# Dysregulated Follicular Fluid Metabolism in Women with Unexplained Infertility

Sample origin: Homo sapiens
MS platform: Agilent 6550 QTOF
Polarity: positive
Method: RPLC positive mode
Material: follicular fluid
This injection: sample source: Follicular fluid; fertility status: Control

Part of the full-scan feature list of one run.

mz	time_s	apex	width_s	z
895.585	515	4.5e3	19	-
452.390	515	3.8e3	25	-
582.289	515	3.7e3	18	-
291.645	515	3.3e3	19	-
507.243	515	2.9e3	16	-
476.271	515	2.9e3	21	-
578.278	515	2.9e3	21	-
330.334	518	1.5e4	25	1
227.199	518	9.2e3	48	1
590.316	518	8.2e3	25	1
526.392	518	6.1e3	29	-
997.618	518	5.9e3	19	1
786.973	518	5.5e3	16	2
531.343	518	4.4e3	26	-
798.973	518	4.2e3	16	-
973.618	518	4.1e3	19	-
579.287	518	3.7e3	40	-
390.354	518	3.1e3	13	-
251.045	518	3.0e3	20	-
468.384	518	2.9e3	20	-
963.634	518	2.5e3	20	-
778.985	518	2.3e3	13	2
616.457	518	2.3e3	19	-
553.310	518	2.3e3	16	-
519.823	518	1.7e3	16	-
508.335	521	1.6e4	37	1
526.323	521	1.2e4	30	-
527.311	521	1.1e4	20	2
977.650	521	8.8e3	19	1
774.974	521	6.0e3	24	2
554.420	521	3.5e3	19	-
530.398	521	2.2e3	23	-
550.324	521	2.0e3	27	-
466.405	521	1.8e3	27	-
553.390	524	3.7e3	24	-
597.335	524	3.6e3	23	-
575.373	524	3.5e3	27	-
949.618	524	2.2e3	21	-
570.416	528	8.5e3	27	1
641.361	528	4.6e3	21	-
241.179	528	2.4e3	31	-
574.423	528	2.4e3	24	-
304.298	531	1.1e4	120	1
267.646	531	9.9e3	44	2
871.585	531	7.5e3	37	1
603.288	531	6.1e3	59	-
597.416	531	3.3e3	29	-
598.446	531	3.1e3	21	-
512.410	531	2.9e3	62	-
529.368	531	2.5e3	24	-
599.437	531	2.1e3	37	-
943.667	531	1.6e3	14	-
462.295	531	1.6e3	24	-
713.439	535	1.3e4	25	1
614.442	535	7.5e3	29	1
590.421	535	5.9e3	37	1
919.667	535	5.6e3	29	1
685.387	535	4.0e3	21	-
729.413	535	3.4e3	22	-
124.999	535	2.9e3	40	-
619.400	535	2.7e3	21	-
507.823	535	2.5e3	34	-
618.448	535	2.4e3	18	-
495.382	535	2.0e3	24	-
755.490	535	1.9e3	31	2
736.512	539	1.4e4	22	1
762.974	539	7.3e3	34	2
556.437	539	3.7e3	31	-
642.474	539	3.3e3	56	-
686.497	539	2.4e3	19	-
663.427	539	2.2e3	19	-
595.374	539	2.0e3	21	-
780.534	542	7.6e3	27	1
757.465	542	7.5e3	27	1
634.447	542	7.2e3	31	1
658.469	542	6.0e3	27	1
895.667	542	3.0e3	24	1
641.442	542	2.8e3	27	-
662.474	542	2.6e3	17	-
425.284	542	2.1e3	21	-
613.412	542	2.0e3	34	-
515.310	546	1.5e4	40	2
735.483	546	1.3e4	27	-
507.322	546	5.0e3	47	-
702.495	546	4.5e3	26	1
171.136	546	3.8e3	40	-
617.421	546	2.9e3	27	-
639.404	546	2.0e3	17	-
139.111	546	1.7e3	29	-
999.654	550	1.4e4	41	-
779.508	550	8.3e3	26	-
678.473	550	8.3e3	34	1
438.295	550	6.6e3	40	-
540.346	550	6.2e3	44	-
801.490	550	5.2e3	26	1
570.449	550	4.7e3	29	-
407.764	550	4.0e3	20	2
998.653	550	3.9e3	33	-
921.681	550	3.5e3	24	1
600.461	550	2.8e3	34	-
685.468	550	2.0e3	16	-
754.984	550	2.0e3	24	1
775.980	552	4.5e3	33	2
661.447	552	3.9e3	22	-
264.238	552	3.9e3	40	-
824.561	552	3.8e3	26	1
258.108	552	3.7e3	36	-
746.521	552	3.0e3	19	-
246.230	552	2.1e3	22	-
716.432	552	1.7e3	13	-
840.561	555	1.3e4	26	1
528.326	555	7.1e3	30	-
585.338	555	4.0e3	26	1
705.472	555	3.5e3	22	-
280.653	555	3.4e3	26	-
614.475	555	3.0e3	22	-
232.074	558	1.3e4	25	-
349.271	558	1.1e4	36	1
353.261	558	1.0e4	18	-
282.220	558	1.0e4	33	-
381.309	558	1.0e4	29	-
250.084	558	9.0e3	28	-
365.315	558	8.6e3	38	1
722.498	558	8.5e3	26	1
353.318	558	7.3e3	28	-
766.523	558	6.9e3	29	1
570.259	558	6.7e3	28	-
287.232	558	5.1e3	57	-
485.261	558	4.8e3	29	-
319.192	558	4.7e3	22	-
580.289	558	4.6e3	19	-
823.534	558	4.5e3	26	-
407.266	558	4.2e3	35	-
528.818	558	4.2e3	22	-
371.250	558	4.0e3	33	-
271.239	558	3.8e3	41	-
384.190	558	3.3e3	21	-
204.079	558	3.2e3	18	-
845.515	558	2.9e3	19	-
347.256	558	2.7e3	22	-
403.280	558	2.6e3	22	-
868.587	558	2.2e3	15	-
379.279	561	1.4e4	18	1
339.286	561	1.3e4	29	1
357.292	561	9.4e3	18	-
351.228	561	8.4e3	23	1
352.317	561	8.4e3	24	-
884.586	561	6.9e3	25	1
443.232	561	6.0e3	35	1
576.275	561	6.0e3	21	-
255.228	561	5.4e3	35	-
560.308	561	5.2e3	24	-
346.272	561	4.5e3	18	-
592.335	561	4.3e3	24	-
289.251	561	3.8e3	31	-
259.240	561	3.7e3	21	-
492.341	561	3.3e3	28	-
371.327	561	3.3e3	28	-
277.250	561	3.0e3	21	-
596.366	561	2.8e3	22	-
327.226	561	2.7e3	13	-
201.162	561	2.7e3	41	-
804.485	561	2.7e3	18	-
581.300	561	2.5e3	18	-
326.303	561	2.5e3	44	-
157.100	561	2.3e3	33	-
572.258	561	2.3e3	23	-
373.270	561	2.2e3	16	-
429.332	565	1.2e4	56	-
423.357	565	9.3e3	28	-
464.310	565	7.4e3	31	-
395.292	565	7.2e3	28	-
461.322	565	6.7e3	25	-
251.045	565	5.5e3	23	-
415.279	565	5.3e3	12	-
311.233	565	5.2e3	48	-
594.354	565	4.7e3	22	-
465.311	565	4.5e3	25	-
598.459	565	3.9e3	44	-
749.498	565	3.2e3	21	-
323.255	565	3.0e3	35	-
658.501	565	2.9e3	21	-
602.291	565	2.7e3	19	-
273.219	565	2.7e3	24	-
344.274	565	2.6e3	25	-
353.207	565	2.6e3	20	-
446.329	565	2.5e3	16	-
253.251	565	2.4e3	22	-
329.209	565	2.4e3	25	-
312.159	565	2.4e3	26	-
203.178	565	2.4e3	23	-
129.068	565	2.3e3	31	-
288.217	565	2.2e3	35	-
327.201	565	2.2e3	28	-
298.343	568	1.6e4	29	-
536.365	568	1.4e4	26	1
283.263	568	1.3e4	33	-
297.220	568	1.3e4	68	1
247.240	568	1.1e4	25	-
238.251	568	1.0e4	22	-
